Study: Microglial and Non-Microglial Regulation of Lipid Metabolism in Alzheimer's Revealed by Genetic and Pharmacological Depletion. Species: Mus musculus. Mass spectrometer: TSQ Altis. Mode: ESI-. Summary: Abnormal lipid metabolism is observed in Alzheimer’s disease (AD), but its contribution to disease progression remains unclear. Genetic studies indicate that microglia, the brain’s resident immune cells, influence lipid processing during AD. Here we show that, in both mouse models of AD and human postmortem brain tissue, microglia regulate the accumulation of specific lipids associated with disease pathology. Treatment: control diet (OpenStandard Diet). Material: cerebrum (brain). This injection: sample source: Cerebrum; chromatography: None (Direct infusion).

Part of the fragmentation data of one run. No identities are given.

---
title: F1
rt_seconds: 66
data:
- [536.750, 4]
- [550.402, 38]
- [551.750, 2]
- [552.501, 10]
- [564.440, 100]
- [565.452, 27]
- [566.583, 7]
- [575.417, 5]
- [592.697, 4]
- [618.500, 4]
- [620.250, 6]
- [647.688, 6]
- [672.167, 3]

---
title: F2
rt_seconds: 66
data:
- [505.583, 4]
- [543.169, 4]
- [550.314, 64]
- [551.527, 6]
- [562.833, 3]
- [564.502, 100]
- [565.525, 9]
- [574.419, 5]
- [584.056, 4]
- [593.751, 14]
- [644.667, 3]
- [646.651, 33]
- [648.752, 10]
- [669.334, 27]
- [678.417, 3]

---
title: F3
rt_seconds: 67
data:
- [550.470, 68]
- [551.360, 6]
- [564.598, 100]
- [565.333, 3]
- [565.833, 4]
- [566.417, 7]
- [620.334, 2]
- [622.667, 12]
- [646.336, 17]
- [647.668, 11]

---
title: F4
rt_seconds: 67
data:
- [550.595, 100]
- [551.379, 15]
- [564.563, 83]
- [565.667, 8]
- [566.417, 9]
- [646.753, 8]
- [647.493, 14]
- [655.428, 5]
- [698.750, 16]

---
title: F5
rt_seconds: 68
data:
- [536.241, 5]
- [550.501, 39]
- [564.499, 100]
- [565.470, 18]
- [566.602, 7]
- [592.641, 7]
- [631.333, 6]
- [646.763, 24]
- [647.671, 3]

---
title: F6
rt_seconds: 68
data:
- [550.444, 45]
- [551.417, 12]
- [552.671, 5]
- [562.667, 2]
- [564.471, 100]
- [565.484, 9]
- [573.425, 2]
- [577.084, 4]
- [579.583, 6]
- [592.495, 15]
- [646.766, 2]
- [647.785, 7]
- [688.500, 3]

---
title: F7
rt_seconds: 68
data:
- [507.334, 3]
- [539.589, 5]
- [550.492, 97]
- [551.523, 12]
- [563.500, 5]
- [564.458, 100]
- [565.427, 35]
- [580.167, 16]
- [592.586, 5]
- [618.421, 25]
- [634.378, 8]
- [646.543, 32]
- [662.417, 2]

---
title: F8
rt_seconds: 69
data:
- [536.517, 9]
- [550.431, 100]
- [551.636, 15]
- [564.572, 69]
- [565.656, 16]
- [606.584, 6]
- [638.669, 5]
- [644.443, 6]
- [645.677, 3]
- [646.680, 12]
- [673.417, 10]

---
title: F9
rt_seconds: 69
data:
- [550.430, 31]
- [551.530, 10]
- [552.502, 5]
- [564.556, 100]
- [565.433, 24]
- [587.333, 7]
- [610.084, 15]
- [646.478, 23]

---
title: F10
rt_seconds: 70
data:
- [550.505, 48]
- [551.528, 31]
- [552.500, 3]
- [564.440, 100]
- [565.605, 18]
- [579.585, 13]
- [589.500, 3]
- [590.167, 5]
- [599.167, 23]
- [646.752, 5]

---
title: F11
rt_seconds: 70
data:
- [550.625, 40]
- [551.496, 32]
- [564.457, 100]
- [565.706, 8]
- [593.333, 7]
- [608.667, 15]
- [632.417, 8]
- [637.251, 19]
- [644.334, 5]
- [646.583, 3]
- [659.668, 3]
- [661.500, 6]
- [666.834, 9]
- [674.417, 5]

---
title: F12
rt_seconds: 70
data:
- [550.484, 44]
- [551.674, 9]
- [556.250, 3]
- [564.345, 100]
- [565.696, 19]
- [581.503, 3]
- [610.503, 3]
- [620.750, 5]
- [625.333, 15]
- [646.876, 7]
- [647.750, 2]
- [648.765, 11]
- [661.334, 8]
